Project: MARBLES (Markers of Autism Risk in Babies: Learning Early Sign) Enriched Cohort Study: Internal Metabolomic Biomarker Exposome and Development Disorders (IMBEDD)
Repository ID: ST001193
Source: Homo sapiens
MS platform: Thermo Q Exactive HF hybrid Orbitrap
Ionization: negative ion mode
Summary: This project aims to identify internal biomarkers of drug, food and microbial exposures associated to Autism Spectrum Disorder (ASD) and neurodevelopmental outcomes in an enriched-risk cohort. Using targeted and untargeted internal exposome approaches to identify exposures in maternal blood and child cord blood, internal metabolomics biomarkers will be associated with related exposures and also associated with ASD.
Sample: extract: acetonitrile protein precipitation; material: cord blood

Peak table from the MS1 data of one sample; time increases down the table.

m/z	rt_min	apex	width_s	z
636.801	1.10	6.1e4	3	-
606.831	1.10	5.1e4	9	-
570.832	1.10	4.8e4	3	-
696.802	1.10	4.1e4	3	-
117.208	1.10	4.7e5	1	-
500.845	1.10	2.7e5	8	-
500.866	1.10	1.6e5	8	-
117.188	1.10	1.5e5	2	-
842.724	1.10	6.5e4	4	-
736.758	1.10	5.9e4	1	-
544.871	1.10	4.4e4	3	3
910.711	1.10	4.1e4	1	-
155.108	1.10	3.9e4	2	-
606.810	1.11	1.9e5	8	-
117.230	1.11	1.9e5	2	-
456.876	1.11	1.2e5	7	-
598.823	1.11	1.0e5	7	-
774.736	1.11	7.9e4	6	-
502.843	1.11	6.2e4	6	-
238.938	1.11	5.4e4	11	-
270.901	1.11	4.2e4	1	-
942.659	1.11	3.4e4	3	-
370.899	1.11	1.9e5	11	-
334.917	1.11	1.4e5	9	-
400.889	1.11	6.3e4	7	-
484.850	1.11	5.9e4	4	-
774.756	1.11	5.3e4	5	-
568.812	1.11	4.7e4	4	-
310.938	1.11	4.5e4	5	-
156.991	1.11	4.9e5	13	-
294.924	1.11	4.9e5	10	-
282.907	1.11	2.3e5	9	-
144.974	1.11	1.4e5	10	-
238.994	1.11	8.9e4	11	-
214.083	1.11	8.5e4	5	-
380.884	1.11	6.7e4	3	-
476.863	1.11	6.3e4	3	-
586.805	1.11	5.1e4	4	-
161.046	1.11	4.5e4	9	-
272.877	1.11	4.4e4	4	-
285.990	1.11	4.2e4	2	-
388.889	1.12	3.6e5	9	-
145.099	1.12	3.2e5	33	-
538.822	1.12	2.1e5	6	-
622.785	1.12	1.6e5	7	-
146.096	1.12	1.6e5	30	-
690.773	1.12	1.3e5	7	-
392.902	1.12	1.3e5	6	-
584.807	1.12	1.3e5	8	-
199.070	1.12	8.6e4	20	-
584.828	1.12	8.4e4	8	-
668.769	1.12	7.8e4	6	-
790.710	1.12	7.2e4	5	-
858.698	1.12	6.5e4	3	-
316.928	1.12	6.4e4	4	-
406.918	1.12	6.2e4	2	-
580.804	1.12	5.5e4	4	-
462.868	1.12	5.3e4	5	-
690.794	1.12	5.2e4	4	-
518.838	1.12	5.1e4	6	-
105.038	1.12	5.0e4	164	-
463.307	1.12	4.6e4	6	-
340.865	1.12	4.2e4	5	-
130.059	1.12	4.1e4	2	-
158.989	1.12	4.1e4	6	-
560.825	1.12	3.8e4	2	-
364.870	1.12	6.1e5	9	-
117.210	1.12	4.3e5	2	-
378.886	1.12	2.2e5	8	-
516.840	1.12	1.8e5	7	-
366.869	1.12	1.3e5	9	-
530.835	1.12	1.3e5	6	-
364.891	1.12	1.0e5	9	-
462.847	1.12	7.3e4	7	-
706.768	1.12	6.9e4	3	-
240.953	1.12	6.9e4	6	-
530.855	1.12	6.7e4	6	-
324.914	1.12	6.3e4	7	-
518.816	1.12	5.8e4	7	-
692.771	1.12	5.5e4	2	-
616.777	1.12	5.2e4	8	-
481.168	1.12	4.9e4	5	-
465.193	1.12	4.8e4	6	-
806.704	1.12	4.7e4	6	-
874.671	1.12	4.3e4	4	-
332.901	1.12	4.1e4	11	-
584.786	1.12	3.3e4	3	-
432.858	1.13	4.0e5	9	-
386.873	1.13	2.6e5	12	-
448.832	1.13	1.9e5	8	-
516.819	1.13	1.6e5	8	-
310.898	1.13	1.3e5	8	-
322.900	1.13	1.1e5	10	-
266.929	1.13	9.9e4	9	-
390.887	1.13	6.6e4	6	-
117.169	1.13	6.0e4	4	-
394.881	1.13	5.4e4	2	-
532.834	1.13	5.2e4	2	-
722.742	1.13	5.0e4	6	-
546.829	1.13	4.7e4	4	-
